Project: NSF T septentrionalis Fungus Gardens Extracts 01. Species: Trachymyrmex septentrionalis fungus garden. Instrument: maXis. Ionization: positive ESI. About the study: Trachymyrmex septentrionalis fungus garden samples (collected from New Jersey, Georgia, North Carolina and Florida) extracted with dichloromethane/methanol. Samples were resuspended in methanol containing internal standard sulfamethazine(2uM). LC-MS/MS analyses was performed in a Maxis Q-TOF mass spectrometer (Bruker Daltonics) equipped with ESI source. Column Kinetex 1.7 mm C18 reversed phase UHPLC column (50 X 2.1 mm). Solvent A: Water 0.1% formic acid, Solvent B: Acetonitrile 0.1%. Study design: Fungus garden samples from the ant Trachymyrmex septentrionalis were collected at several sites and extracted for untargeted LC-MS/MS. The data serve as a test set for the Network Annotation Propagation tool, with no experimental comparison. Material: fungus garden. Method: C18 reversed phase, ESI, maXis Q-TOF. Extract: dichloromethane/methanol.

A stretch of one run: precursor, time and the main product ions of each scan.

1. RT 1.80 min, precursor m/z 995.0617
idx	m/z	relative abundance
1	250.908	6
2	251.145	8
3	254.026	7
4	259.138	6
5	316.146	8
6	471.170	8
7	532.016	8
8	541.008	8
9	570.088	7
10	645.033	7
11	672.678	8
12	743.115	7
13	761.125	8
14	766.637	8
15	806.945	7
16	920.997	7
17	922.010	100
18	922.125	11
19	923.014	21
20	924.018	7
21	934.011	6
22	935.972	6

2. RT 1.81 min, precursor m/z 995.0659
idx	m/z	relative abundance
1	573.906	15
2	574.806	12
3	626.818	8
4	632.799	9
5	671.644	23
6	698.830	9
7	712.811	10
8	712.961	9
9	728.945	9
10	734.930	12
11	742.783	14
12	750.946	8
13	762.864	12
14	780.210	18
15	839.006	12
16	894.736	14
17	922.014	100
18	922.110	16
19	923.024	34
20	923.989	10
21	935.975	10
22	979.950	9

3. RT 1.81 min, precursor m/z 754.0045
idx	m/z	relative abundance
1	264.895	11
2	266.010	7
3	335.145	11
4	355.061	11
5	402.941	8
6	423.165	9
7	428.969	8
8	464.216	9
9	469.183	7
10	508.928	16
11	520.988	7
12	534.951	8
13	546.123	10
14	579.932	7
15	581.946	8
16	595.935	11
17	620.933	8
18	634.974	7
19	691.948	7
20	711.871	8
21	711.955	100
22	713.949	10

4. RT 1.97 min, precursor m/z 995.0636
idx	m/z	relative abundance
1	359.171	9
2	377.004	9
3	395.480	11
4	408.315	11
5	427.484	7
6	482.064	10
7	530.827	8
8	650.828	8
9	669.644	6
10	691.357	9
11	709.773	6
12	719.190	9
13	728.637	6
14	766.124	11
15	787.251	9
16	791.162	6
17	799.323	9
18	922.014	100
19	922.110	7
20	923.031	34
21	924.036	16
22	992.322	10

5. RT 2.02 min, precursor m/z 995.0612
idx	m/z	relative abundance
1	158.022	16
2	250.109	11
3	302.073	11
4	420.069	16
5	454.869	8
6	481.132	8
7	525.905	8
8	533.944	6
9	546.505	19
10	569.788	10
11	671.892	8
12	682.854	11
13	710.541	7
14	747.725	12
15	773.657	8
16	774.951	10
17	781.916	17
18	805.983	11
19	831.994	9
20	910.873	13
21	922.013	100
22	923.011	26

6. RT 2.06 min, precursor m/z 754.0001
idx	m/z	relative abundance
1	348.116	16
2	355.789	10
3	448.813	6
4	506.094	10
5	528.045	5
6	542.062	12
7	556.979	10
8	569.616	8
9	579.934	5
10	586.880	12
11	600.730	5
12	662.842	12
13	686.722	7
14	711.958	100
15	712.026	5
16	712.097	8
17	712.971	13
18	713.950	26
19	714.950	8
20	735.456	6

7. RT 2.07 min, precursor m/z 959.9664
idx	m/z	relative abundance
1	300.948	25
2	424.467	18
3	447.206	14
4	486.866	14
5	586.956	11
6	606.929	14
7	613.423	20
8	646.909	10
9	656.783	12
10	658.903	14
11	661.921	14
12	670.961	11
13	710.767	13
14	730.802	18
15	731.306	15
16	732.749	10
17	736.837	14
18	767.873	12
19	844.361	16
20	903.009	15
21	923.016	11
22	958.031	100

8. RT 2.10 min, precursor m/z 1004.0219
idx	m/z	relative abundance
1	435.472	7
2	571.734	7
3	643.728	8
4	666.772	4
5	676.904	7
6	702.916	5
7	711.330	6
8	730.933	7
9	784.912	5
10	785.660	5
11	785.825	8
12	791.034	6
13	803.760	4
14	829.977	6
15	845.949	7
16	848.596	5
17	849.781	6
18	876.312	7
19	922.031	7
20	943.993	100
21	944.980	24
22	945.045	5

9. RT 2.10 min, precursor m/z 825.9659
idx	m/z	relative abundance
1	338.006	4
2	425.966	4
3	434.964	4
4	438.961	3
5	470.912	4
6	504.965	5
7	508.980	3
8	511.748	4
9	522.944	5
10	600.935	3
11	601.960	3
12	610.990	4
13	615.985	5
14	628.503	3
15	657.105	5
16	687.124	5
17	693.948	5
18	695.963	5
19	706.858	6
20	822.019	8
21	823.020	5
22	825.968	100

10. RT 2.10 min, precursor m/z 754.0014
idx	m/z	relative abundance
1	263.101	12
2	367.886	9
3	422.862	7
4	485.013	10
5	517.701	6
6	529.902	10
7	541.134	8
8	543.030	9
9	579.920	7
10	579.978	17
11	584.990	12
12	598.861	6
13	609.980	6
14	638.129	8
15	655.968	7
16	711.958	100
17	712.943	9
18	713.938	7
19	714.946	10
20	741.768	9

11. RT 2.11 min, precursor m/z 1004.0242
idx	m/z	relative abundance
1	415.021	6
2	507.484	7
3	511.913	8
4	547.502	6
5	562.047	9
6	602.956	11
7	607.983	6
8	718.996	5
9	727.081	9
10	733.927	6
11	734.640	4
12	749.782	9
13	754.718	5
14	757.624	5
15	769.895	11
16	798.863	5
17	804.128	5
18	922.006	18
19	943.987	100
20	944.242	9
21	945.006	13
22	960.636	5

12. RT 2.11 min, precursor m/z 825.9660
idx	m/z	relative abundance
1	325.236	4
2	361.205	4
3	485.897	6
4	492.872	5
5	496.931	2
6	500.982	4
7	503.045	6
8	519.218	4
9	538.680	2
10	541.155	4
11	561.993	7
12	570.760	4
13	577.903	3
14	581.928	2
15	582.587	2
16	600.113	4
17	693.948	9
18	822.011	15
19	823.007	4
20	823.050	3
21	823.400	2
22	825.967	100

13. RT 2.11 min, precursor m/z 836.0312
idx	m/z	relative abundance
1	271.110	6
2	319.112	9
3	484.439	9
4	484.941	14
5	518.841	6
6	569.079	7
7	572.831	12
8	588.050	8
9	631.913	7
10	662.429	6
11	671.849	14
12	693.955	17
13	695.253	14
14	695.986	4
15	807.999	100
16	809.014	9
17	809.066	11
18	810.058	8
19	836.030	84

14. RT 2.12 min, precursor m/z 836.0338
idx	m/z	relative abundance
1	267.228	12
2	322.950	13
3	434.802	11
4	528.958	11
5	544.672	15
6	582.690	12
7	583.989	13
8	586.781	18
9	592.855	18
10	593.936	17
11	601.004	14
12	610.344	12
13	641.171	10
14	647.760	10
15	664.162	11
16	676.056	13
17	688.383	12
18	693.148	10
19	807.997	95
20	808.211	11
21	808.992	36
22	836.032	100

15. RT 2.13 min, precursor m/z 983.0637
idx	m/z	relative abundance
1	254.108	5
2	374.039	10
3	415.949	6
4	440.779	7
5	572.948	5
6	580.719	6
7	596.008	10
8	599.109	6
9	632.045	10
10	645.876	7
11	721.784	7
12	748.965	9
13	757.685	5
14	762.675	6
15	813.036	6
16	821.975	5
17	825.065	9
18	922.006	100
19	922.431	5
20	923.004	8
21	943.976	17
22	944.602	8

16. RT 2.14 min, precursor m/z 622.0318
idx	m/z	relative abundance
1	242.974	16
2	247.936	13
3	269.098	14
4	290.909	10
5	389.946	12
6	412.377	13
7	415.957	14
8	421.015	13
9	431.097	11
10	439.178	9
11	456.009	18
12	465.150	8
13	477.998	8
14	496.992	8
15	502.285	8
16	518.902	10
17	540.008	23
18	549.200	10
19	558.019	11
20	559.009	7
21	595.250	7
22	622.036	100

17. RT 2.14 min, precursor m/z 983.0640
idx	m/z	relative abundance
1	182.055	11
2	207.100	6
3	267.147	5
4	373.441	13
5	422.973	10
6	424.464	9
7	429.095	6
8	586.907	10
9	608.983	8
10	613.818	7
11	701.447	5
12	718.447	10
13	739.936	6
14	755.928	6
15	798.497	8
16	819.913	5
17	862.906	5
18	922.013	100
19	922.107	6
20	923.020	7
21	944.017	11
22	950.019	7

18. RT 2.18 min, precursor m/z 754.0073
idx	m/z	relative abundance
1	305.244	17
2	446.911	13
3	453.467	17
4	467.224	16
5	467.930	13
6	484.755	12
7	485.294	18
8	491.047	10
9	498.171	9
10	501.052	13
11	528.155	19
12	537.018	11
13	590.752	14
14	591.934	9
15	593.089	9
16	599.140	8
17	600.946	19
18	709.010	22
19	711.957	100
20	712.947	21
21	712.969	21
22	713.950	29

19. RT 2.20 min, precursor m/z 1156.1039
idx	m/z	relative abundance
1	238.166	8
2	263.116	6
3	280.117	6
4	434.942	8
5	444.994	7
6	570.094	6
7	643.101	5
8	698.350	8
9	721.768	9
10	811.764	6
11	855.365	6
12	874.852	6
13	922.008	14
14	927.669	7
15	943.985	100
16	944.990	22
17	946.015	7
18	998.138	8
19	1003.952	5
20	1013.951	12
21	1023.955	8
22	1119.960	6

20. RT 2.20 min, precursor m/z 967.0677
idx	m/z	relative abundance
1	399.984	20
2	455.804	12
3	478.580	14
4	484.453	19
5	499.032	14
6	507.975	9
7	531.079	16
8	550.925	10
9	581.046	11
10	624.967	10
11	653.012	9
12	657.810	19
13	659.999	9
14	675.739	9
15	676.899	10
16	723.018	11
17	745.025	12
18	758.038	14
19	816.890	10
20	922.023	100
21	922.158	11
22	922.982	14

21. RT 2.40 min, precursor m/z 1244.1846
idx	m/z	relative abundance
1	245.075	11
2	250.179	6
3	323.175	100
4	324.176	11
5	325.133	8
6	342.798	6
7	409.106	7
8	437.216	7
9	581.529	6
10	645.816	8
11	670.994	7
12	728.472	8
13	868.685	6
14	876.224	7
15	881.831	8
16	895.927	9
17	921.997	13
18	922.829	10
19	938.647	6
20	1028.597	7
21	1041.947	11
22	1075.162	6

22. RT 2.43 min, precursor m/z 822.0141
idx	m/z	relative abundance
1	239.119	17
2	300.087	16
3	338.968	14
4	399.021	16
5	410.997	13
6	425.155	18
7	471.126	23
8	490.107	21
9	500.099	14
10	540.818	17
11	542.561	21
12	550.762	20
13	562.902	19
14	566.833	16
15	571.950	20
16	577.933	14
17	629.064	15
18	632.689	22
19	655.173	15
20	672.504	15
21	778.893	13
22	822.006	100

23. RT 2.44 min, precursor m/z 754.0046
idx	m/z	relative abundance
1	209.058	16
2	219.018	13
3	233.063	13
4	261.072	16
5	330.985	17
6	365.976	12
7	372.944	16
8	426.158	20
9	466.063	21
10	470.893	15
11	480.055	20
12	509.537	19
13	513.105	15
14	563.961	12
15	564.955	14
16	578.113	15
17	654.913	12
18	659.160	14
19	711.963	100
20	712.954	35
21	713.944	31
22	719.211	13

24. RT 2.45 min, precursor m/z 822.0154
idx	m/z	relative abundance
1	293.098	71
2	414.846	68
3	441.058	86
4	469.150	49
5	482.775	62
6	486.043	100
7	505.828	56
8	506.499	83
9	521.986	51
10	548.088	76
11	549.577	79
12	562.946	94
13	576.043	83
14	577.466	53
15	583.896	75
16	626.940	71
17	674.983	54
18	694.003	54
19	694.040	52
20	716.156	58
21	770.123	62
22	815.709	65

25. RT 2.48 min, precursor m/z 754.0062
idx	m/z	relative abundance
1	294.961	12
2	323.053	12
3	433.019	10
4	460.525	17
5	487.835	13
6	503.013	14
7	535.045	15
8	552.937	11
9	560.918	7
10	591.960	9
11	599.952	13
12	605.089	12
13	660.937	8
14	692.095	7
15	693.970	8
16	708.022	7
17	711.955	100
18	712.943	11
19	713.947	40
20	714.955	11
21	715.941	10
22	725.502	7

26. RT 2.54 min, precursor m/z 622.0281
idx	m/z	relative abundance
1	204.979	14
2	281.131	15
3	296.901	11
4	328.032	9
5	331.966	8
6	333.102	9
7	335.034	10
8	360.029	12
9	394.920	9
10	405.042	13
11	414.947	8
12	424.464	12
13	470.140	10
14	485.058	10
15	494.846	8
16	506.094	13
17	540.002	25
18	540.034	18
19	550.950	15
20	559.019	10
21	620.260	8
22	622.021	100

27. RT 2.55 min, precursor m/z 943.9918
idx	m/z	relative abundance
1	301.080	8
2	304.058	7
3	377.973	7
4	386.478	10
5	433.481	15
6	442.494	9
7	480.981	21
8	489.486	12
9	533.100	7
10	540.823	7
11	598.033	8
12	617.225	7
13	623.875	8
14	655.481	7
15	673.386	6
16	761.030	7
17	846.057	7
18	850.027	9
19	894.096	10
20	900.211	7
21	902.007	21
22	943.989	100

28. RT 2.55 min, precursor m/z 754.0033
idx	m/z	relative abundance
1	215.748	10
2	284.990	14
3	366.139	10
4	393.009	8
5	404.414	16
6	429.978	8
7	450.074	9
8	463.088	9
9	470.006	8
10	470.672	13
11	472.887	9
12	505.151	8
13	514.938	9
14	547.969	13
15	563.961	13
16	616.989	10
17	646.148	14
18	658.419	9
19	664.256	10
20	711.957	100
21	712.962	8
22	713.989	11

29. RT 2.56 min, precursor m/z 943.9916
idx	m/z	relative abundance
1	301.070	6
2	354.039	7
3	368.972	8
4	407.009	7
5	456.516	8
6	463.976	5
7	486.951	7
8	498.502	8
9	509.872	5
10	543.139	6
11	565.961	5
12	567.004	7
13	579.063	6
14	584.574	6
15	604.029	6
16	682.871	7
17	702.362	8
18	703.018	8
19	768.913	8
20	903.019	5
21	941.966	6
22	943.988	100

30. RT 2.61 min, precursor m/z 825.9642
idx	m/z	relative abundance
1	253.039	5
2	255.977	6
3	301.069	11
4	323.067	6
5	353.006	6
6	359.978	7
7	405.010	5
8	428.992	5
9	437.077	6
10	501.124	8
11	505.224	6
12	510.987	5
13	567.955	7
14	598.484	6
15	642.730	5
16	655.056	9
17	658.481	8
18	668.078	7
19	674.035	5
20	678.988	6
21	690.993	10
22	825.973	100

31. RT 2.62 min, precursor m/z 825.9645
idx	m/z	relative abundance
1	239.125	12
2	280.911	8
3	339.117	6
4	432.419	7
5	476.986	11
6	546.968	8
7	549.118	8
8	562.031	9
9	586.156	13
10	586.198	8
11	589.062	8
12	593.490	11
13	601.130	7
14	603.076	8
15	607.018	8
16	608.020	7
17	631.049	9
18	638.929	12
19	697.029	6
20	737.946	7
21	823.028	8
22	825.967	100

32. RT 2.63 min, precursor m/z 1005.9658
idx	m/z	relative abundance
1	279.091	14
2	301.076	16
3	325.065	17
4	385.969	20
5	388.173	20
6	427.399	14
7	470.902	16
8	476.865	21
9	505.028	14
10	538.792	16
11	616.611	17
12	629.973	19
13	655.504	14
14	705.740	16
15	727.555	21
16	731.075	16
17	814.039	15
18	883.097	18
19	898.933	14
20	922.421	14
21	943.988	88
22	1005.956	100

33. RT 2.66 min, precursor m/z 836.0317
idx	m/z	relative abundance
1	232.910	17
2	338.078	18
3	409.179	29
4	410.940	13
5	413.004	19
6	455.179	13
7	459.472	15
8	511.001	17
9	543.965	18
10	544.943	12
11	561.101	24
12	603.593	15
13	606.027	19
14	636.997	15
15	646.969	16
16	647.989	15
17	686.506	14
18	694.853	16
19	762.902	15
20	808.007	100
21	809.011	17
22	836.024	93

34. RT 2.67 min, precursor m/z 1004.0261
idx	m/z	relative abundance
1	293.130	10
2	337.998	12
3	359.140	10
4	384.002	10
5	391.141	13
6	413.956	8
7	434.016	15
8	472.133	14
9	555.107	8
10	565.089	10
11	582.049	10
12	594.845	8
13	648.015	9
14	698.846	12
15	715.464	9
16	848.827	11
17	854.087	9
18	920.583	10
19	922.008	10
20	943.993	100
21	944.985	13
22	945.303	9

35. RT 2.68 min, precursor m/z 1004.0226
idx	m/z	relative abundance
1	228.134	13
2	293.101	17
3	430.114	15
4	439.009	23
5	489.487	14
6	526.213	11
7	529.876	20
8	681.960	21
9	687.563	23
10	690.202	15
11	703.126	12
12	748.302	28
13	754.988	24
14	755.134	13
15	836.440	12
16	865.654	14
17	888.780	12
18	894.062	12
19	943.975	70
20	944.017	100
21	945.009	42
22	945.753	11

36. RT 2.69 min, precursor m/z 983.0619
idx	m/z	relative abundance
1	283.146	8
2	321.124	10
3	428.247	7
4	432.471	10
5	473.105	10
6	576.869	11
7	602.880	7
8	608.558	16
9	627.157	11
10	662.954	7
11	705.229	11
12	721.177	8
13	750.991	11
14	770.931	9
15	808.321	11
16	821.184	7
17	825.690	8
18	869.617	8
19	921.604	7
20	922.003	100
21	943.998	8
22	945.007	7

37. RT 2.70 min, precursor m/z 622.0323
idx	m/z	relative abundance
1	195.057	9
2	269.934	16
3	287.943	10
4	306.136	11
5	310.992	14
6	332.075	11
7	363.086	11
8	369.189	12
9	379.205	10
10	393.858	10
11	395.488	11
12	402.119	10
13	409.204	13
14	413.994	11
15	440.855	10
16	472.234	9
17	484.936	11
18	492.051	12
19	508.190	9
20	540.000	16
21	548.974	10
22	622.032	100

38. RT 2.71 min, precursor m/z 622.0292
idx	m/z	relative abundance
1	273.052	11
2	313.084	8
3	363.211	6
4	367.210	10
5	419.000	5
6	419.050	7
7	427.062	7
8	429.081	7
9	435.987	7
10	446.069	7
11	454.314	5
12	476.991	10
13	477.986	12
14	490.204	7
15	502.113	7
16	516.939	7
17	530.131	5
18	540.015	8
19	551.071	8
20	558.029	16
21	584.061	6
22	622.029	100

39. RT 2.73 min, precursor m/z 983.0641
idx	m/z	relative abundance
1	289.065	10
2	309.149	9
3	339.024	10
4	355.070	7
5	510.122	7
6	516.490	7
7	588.197	8
8	599.047	12
9	605.557	7
10	626.887	8
11	676.512	12
12	690.252	8
13	716.541	9
14	720.936	8
15	722.677	7
16	722.998	7
17	769.629	9
18	822.518	7
19	922.014	100
20	923.013	18
21	927.624	7
22	943.997	10

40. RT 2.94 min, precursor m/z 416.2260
idx	m/z	relative abundance
1	174.086	17
2	186.001	14
3	199.149	16
4	202.103	26
5	216.125	100
6	233.054	16
7	242.145	9
8	258.897	19
9	261.012	17
10	267.049	16
11	307.154	15
12	317.059	26
13	325.025	22
14	337.209	11
15	338.111	14
16	342.255	14
17	353.037	17
18	364.150	15
19	364.973	18
20	375.112	13
21	379.134	8
22	386.062	12

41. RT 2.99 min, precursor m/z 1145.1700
idx	m/z	relative abundance
1	222.086	21
2	224.166	100
3	225.166	11
4	389.198	12
5	391.221	21
6	398.216	16
7	443.191	14
8	563.295	12
9	617.014	11
10	619.992	13
11	638.468	12
12	652.042	12
13	732.979	14
14	843.802	13
15	845.736	12
16	856.977	15
17	872.886	18
18	878.228	13
19	885.091	15
20	887.925	14
21	922.016	18
22	943.968	20

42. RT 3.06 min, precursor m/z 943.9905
idx	m/z	relative abundance
1	175.034	9
2	283.148	10
3	309.136	7
4	353.071	8
5	413.215	12
6	433.132	11
7	448.998	7
8	469.234	9
9	481.288	10
10	508.067	10
11	542.898	8
12	613.591	9
13	634.826	9
14	650.831	7
15	657.814	11
16	658.020	11
17	822.022	8
18	845.981	8
19	866.979	9
20	872.118	7
21	902.003	8
22	943.987	100

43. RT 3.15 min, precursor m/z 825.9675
idx	m/z	relative abundance
1	202.168	6
2	270.045	7
3	273.866	8
4	277.106	9
5	336.015	8
6	451.331	7
7	464.111	5
8	483.003	8
9	484.102	6
10	514.980	5
11	520.172	7
12	549.072	5
13	563.090	5
14	575.405	5
15	594.107	5
16	624.866	8
17	678.801	5
18	709.294	6
19	736.112	7
20	736.935	6
21	823.033	10
22	825.967	100

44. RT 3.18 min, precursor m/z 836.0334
idx	m/z	relative abundance
1	252.914	16
2	351.055	18
3	351.133	16
4	386.919	20
5	396.110	20
6	396.145	16
7	433.855	17
8	439.234	16
9	537.988	20
10	541.159	16
11	569.263	15
12	571.055	15
13	580.379	17
14	593.525	16
15	621.035	15
16	645.574	19
17	661.435	20
18	665.262	15
19	688.323	16
20	808.000	100
21	808.999	56
22	836.028	48

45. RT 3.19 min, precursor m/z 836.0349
idx	m/z	relative abundance
1	175.104	11
2	237.119	14
3	316.041	12
4	323.176	14
5	329.900	13
6	395.106	12
7	427.110	11
8	465.073	11
9	477.186	10
10	492.987	13
11	500.052	14
12	513.461	13
13	575.715	18
14	590.096	13
15	599.949	17
16	633.465	12
17	667.430	25
18	727.119	10
19	781.974	11
20	799.193	12
21	808.000	100
22	808.126	15

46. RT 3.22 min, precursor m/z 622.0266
idx	m/z	relative abundance
1	179.008	14
2	262.119	10
3	311.181	11
4	327.174	9
5	348.017	12
6	351.314	10
7	357.075	11
8	369.196	10
9	430.987	13
10	443.140	10
11	451.145	13
12	453.933	8
13	494.485	13
14	505.084	10
15	505.449	9
16	513.998	10
17	538.133	11
18	540.011	25
19	558.020	21
20	588.034	11
21	606.194	10
22	622.030	100

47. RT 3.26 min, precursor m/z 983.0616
idx	m/z	relative abundance
1	183.099	10
2	339.185	11
3	413.214	13
4	423.138	9
5	468.996	12
6	526.495	12
7	546.261	11
8	560.887	9
9	570.205	10
10	624.978	12
11	636.228	14
12	659.098	10
13	670.500	11
14	675.017	10
15	698.514	14
16	781.211	15
17	810.321	11
18	820.022	12
19	861.855	14
20	922.011	100
21	943.986	12
22	944.977	14

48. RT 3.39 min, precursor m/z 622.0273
idx	m/z	relative abundance
1	240.098	13
2	261.024	8
3	295.056	8
4	299.073	10
5	331.959	10
6	333.136	13
7	339.068	8
8	355.213	10
9	373.258	15
10	398.138	11
11	418.955	8
12	419.039	8
13	428.296	12
14	438.037	9
15	455.154	13
16	483.433	9
17	528.752	10
18	539.998	8
19	540.072	9
20	565.240	10
21	567.274	8
22	622.029	100

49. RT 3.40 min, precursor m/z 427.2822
idx	m/z	relative abundance
1	185.130	12
2	203.181	12
3	211.107	13
4	216.124	100
5	225.125	16
6	229.121	20
7	231.046	23
8	233.110	13
9	236.152	12
10	243.114	14
11	253.122	17
12	270.070	12
13	283.173	13
14	313.223	13
15	331.225	13
16	333.225	19
17	340.210	13
18	353.211	30
19	358.139	19
20	393.070	12
21	415.135	15
22	425.222	13

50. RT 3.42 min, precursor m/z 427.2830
idx	m/z	relative abundance
1	173.097	23
2	185.133	16
3	212.092	15
4	213.130	15
5	216.123	100
6	217.124	14
7	225.105	17
8	239.139	13
9	252.182	14
10	260.146	13
11	267.100	13
12	273.151	13
13	280.052	17
14	289.186	13
15	301.181	26
16	307.167	20
17	317.189	21
18	325.165	17
19	331.106	15
20	335.195	16
21	336.201	24
22	353.214	31

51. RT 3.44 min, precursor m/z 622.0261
idx	m/z	relative abundance
1	188.110	12
2	234.988	16
3	277.006	10
4	289.938	11
5	317.036	9
6	331.151	9
7	354.202	9
8	361.132	13
9	366.965	11
10	377.125	11
11	409.270	10
12	416.889	10
13	418.970	14
14	458.223	9
15	477.984	11
16	499.873	9
17	540.003	10
18	552.746	11
19	558.022	9
20	566.094	11
21	619.193	10
22	622.024	100

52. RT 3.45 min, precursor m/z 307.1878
idx	m/z	relative abundance
1	173.093	13
2	188.028	10
3	202.104	7
4	211.142	13
5	227.142	9
6	228.236	24
7	231.055	11
8	231.128	13
9	264.020	7
10	265.002	13
11	273.009	7
12	275.030	12
13	275.158	14
14	276.110	9
15	276.163	10
16	284.140	16
17	288.933	9
18	305.135	11
19	307.186	100

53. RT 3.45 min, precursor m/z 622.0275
idx	m/z	relative abundance
1	245.190	9
2	290.947	12
3	307.190	12
4	317.075	16
5	332.930	17
6	341.009	9
7	355.179	13
8	356.006	18
9	370.142	10
10	377.178	9
11	394.954	13
12	395.091	13
13	409.140	11
14	443.103	15
15	452.048	11
16	455.140	10
17	455.977	12
18	477.995	10
19	504.198	10
20	539.999	25
21	585.078	11
22	622.030	100

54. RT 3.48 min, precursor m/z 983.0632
idx	m/z	relative abundance
1	301.064	10
2	312.141	15
3	351.168	11
4	359.134	11
5	427.195	14
6	485.104	12
7	528.197	11
8	581.562	11
9	680.878	14
10	696.696	11
11	700.156	13
12	705.390	14
13	715.083	13
14	725.160	11
15	735.783	11
16	759.151	12
17	847.333	20
18	922.003	100
19	922.167	11
20	923.005	21
21	943.332	11
22	943.968	11

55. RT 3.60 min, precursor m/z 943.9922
idx	m/z	relative abundance
1	283.155	12
2	359.030	11
3	395.987	11
4	433.469	13
5	451.490	10
6	487.105	13
7	495.244	14
8	498.498	14
9	611.538	11
10	637.199	14
11	655.772	17
12	660.912	11
13	674.089	14
14	678.620	15
15	706.835	11
16	712.177	12
17	751.198	11
18	768.392	13
19	787.197	14
20	820.104	10
21	941.441	11
22	943.995	100

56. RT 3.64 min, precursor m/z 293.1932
idx	m/z	relative abundance
1	171.054	9
2	185.098	9
3	195.115	10
4	198.072	14
5	207.038	9
6	212.092	47
7	216.122	13
8	230.067	13
9	230.103	100
10	231.108	14
11	235.131	14
12	239.104	20
13	241.894	10
14	248.116	50
15	249.061	10
16	250.142	10
17	257.116	10
18	265.119	12
19	266.077	14
20	275.086	13
21	275.131	19
22	291.156	11

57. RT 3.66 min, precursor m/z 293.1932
idx	m/z	relative abundance
1	187.147	8
2	193.125	13
3	194.085	37
4	199.792	14
5	201.157	13
6	212.094	84
7	215.102	7
8	230.104	100
9	231.107	22
10	232.111	15
11	239.099	16
12	248.116	51
13	249.117	12
14	249.182	10
15	257.063	9
16	257.833	8
17	258.116	18
18	259.202	9
19	268.082	13
20	275.133	16
21	284.171	12
22	291.160	9

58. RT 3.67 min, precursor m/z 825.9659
idx	m/z	relative abundance
1	300.991	7
2	366.183	9
3	377.204	5
4	381.208	5
5	389.202	7
6	418.043	11
7	441.044	6
8	445.082	8
9	452.332	5
10	462.908	6
11	476.887	6
12	488.344	6
13	511.265	6
14	520.903	9
15	585.110	6
16	598.143	6
17	637.185	5
18	647.162	6
19	660.991	5
20	743.360	8
21	822.011	11
22	825.967	100

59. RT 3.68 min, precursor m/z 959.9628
idx	m/z	relative abundance
1	254.098	15
2	285.129	19
3	310.934	23
4	470.005	19
5	480.477	19
6	537.141	17
7	557.110	19
8	563.997	17
9	567.085	16
10	568.028	17
11	584.141	16
12	617.170	18
13	676.257	17
14	680.961	19
15	688.060	17
16	695.244	19
17	709.272	19
18	730.789	22
19	796.512	15
20	826.988	15
21	957.988	100
22	958.104	17

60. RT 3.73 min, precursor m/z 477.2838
idx	m/z	relative abundance
1	201.089	22
2	205.103	20
3	212.114	21
4	225.097	17
5	237.120	16
6	247.088	20
7	255.136	16
8	259.098	25
9	260.037	15
10	261.110	15
11	276.119	22
12	282.055	15
13	283.100	16
14	293.165	15
15	307.171	20
16	313.140	18
17	315.085	100
18	316.109	27
19	317.076	17
20	361.193	17
21	411.261	21
22	413.222	22

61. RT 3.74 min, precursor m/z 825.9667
idx	m/z	relative abundance
1	302.958	7
2	303.109	7
3	307.159	7
4	309.208	6
5	351.157	6
6	363.143	8
7	393.094	7
8	429.301	7
9	498.143	6
10	509.097	6
11	546.088	8
12	598.217	7
13	612.681	6
14	621.063	7
15	632.408	7
16	641.327	7
17	690.997	8
18	735.249	8
19	760.271	6
20	771.329	6
21	822.015	14
22	825.964	100

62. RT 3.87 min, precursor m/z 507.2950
idx	m/z	relative abundance
1	213.086	17
2	219.063	16
3	225.123	24
4	251.107	20
5	253.121	68
6	277.155	16
7	281.151	16
8	283.168	13
9	285.144	12
10	305.147	19
11	311.131	20
12	313.142	100
13	314.146	24
14	323.160	14
15	327.155	15
16	341.177	15
17	343.195	14
18	365.171	20
19	383.188	14
20	393.243	15
21	415.235	14
22	421.243	11

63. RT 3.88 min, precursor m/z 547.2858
idx	m/z	relative abundance
1	204.087	11
2	263.970	12
3	268.164	13
4	281.184	10
5	295.169	10
6	315.162	13
7	351.180	12
8	365.070	12
9	404.154	12
10	442.144	12
11	445.244	11
12	475.236	13
13	481.268	13
14	491.211	11
15	492.155	10
16	493.251	16
17	511.267	14
18	529.272	56
19	530.276	49
20	531.284	17
21	545.306	12
22	547.289	100
